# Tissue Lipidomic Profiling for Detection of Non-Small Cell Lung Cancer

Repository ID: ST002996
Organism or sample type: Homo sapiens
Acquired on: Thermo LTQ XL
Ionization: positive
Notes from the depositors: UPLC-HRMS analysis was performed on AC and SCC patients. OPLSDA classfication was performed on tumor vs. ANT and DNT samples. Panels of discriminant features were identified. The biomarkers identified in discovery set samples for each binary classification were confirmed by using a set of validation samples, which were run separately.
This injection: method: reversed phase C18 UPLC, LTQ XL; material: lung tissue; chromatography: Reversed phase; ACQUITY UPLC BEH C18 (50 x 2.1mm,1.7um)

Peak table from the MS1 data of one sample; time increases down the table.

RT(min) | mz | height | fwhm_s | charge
9.15 | 733.570 | 4.7e4 | 14 | -
9.15 | 734.101 | 4.6e4 | 7 | -
9.15 | 1480.122 | 4.5e4 | 7 | -
9.15 | 728.825 | 4.5e4 | 16 | -
9.15 | 618.593 | 4.2e4 | 4 | -
9.15 | 734.136 | 4.0e4 | 7 | -
9.15 | 736.174 | 3.8e4 | 10 | 3
9.15 | 966.550 | 3.8e4 | 4 | -
9.15 | 736.423 | 3.7e4 | 9 | 2
9.15 | 1462.100 | 3.7e4 | 8 | -
9.15 | 1229.803 | 3.5e4 | 9 | -
9.15 | 315.611 | 3.2e4 | 4 | -
9.15 | 367.288 | 3.0e4 | 10 | -
9.15 | 1467.976 | 3.0e4 | 5 | 1
9.15 | 524.483 | 2.6e4 | 6 | -
9.15 | 736.353 | 2.5e4 | 7 | -
9.15 | 736.949 | 2.4e4 | 5 | -
9.15 | 755.252 | 2.2e4 | 7 | -
9.15 | 741.401 | 2.1e4 | 10 | -
9.16 | 734.387 | 9.3e4 | 13 | 3
9.16 | 1468.046 | 9.1e4 | 11 | 1
9.16 | 183.895 | 8.8e4 | 20 | -
9.16 | 734.975 | 7.1e4 | 6 | 3
9.16 | 734.928 | 6.1e4 | 15 | 2
9.16 | 735.209 | 4.2e4 | 16 | -
9.16 | 735.039 | 4.1e4 | 9 | 3
9.16 | 735.084 | 3.8e4 | 9 | 3
9.16 | 251.996 | 3.2e4 | 10 | -
9.18 | 1468.211 | 1.1e5 | 12 | 1
9.18 | 734.921 | 6.7e4 | 15 | -
9.18 | 735.137 | 4.1e4 | 11 | -
9.18 | 734.087 | 3.6e4 | 8 | -
9.18 | 367.038 | 3.0e4 | 11 | -
9.18 | 281.319 | 2.5e4 | 16 | -
9.18 | 736.399 | 2.4e4 | 12 | -
9.19 | 734.301 | 1.1e5 | 16 | 1
9.19 | 734.887 | 7.9e4 | 15 | 2
9.19 | 735.163 | 7.0e4 | 10 | 3
9.19 | 734.937 | 6.9e4 | 14 | 3
9.19 | 734.853 | 6.8e4 | 10 | 2
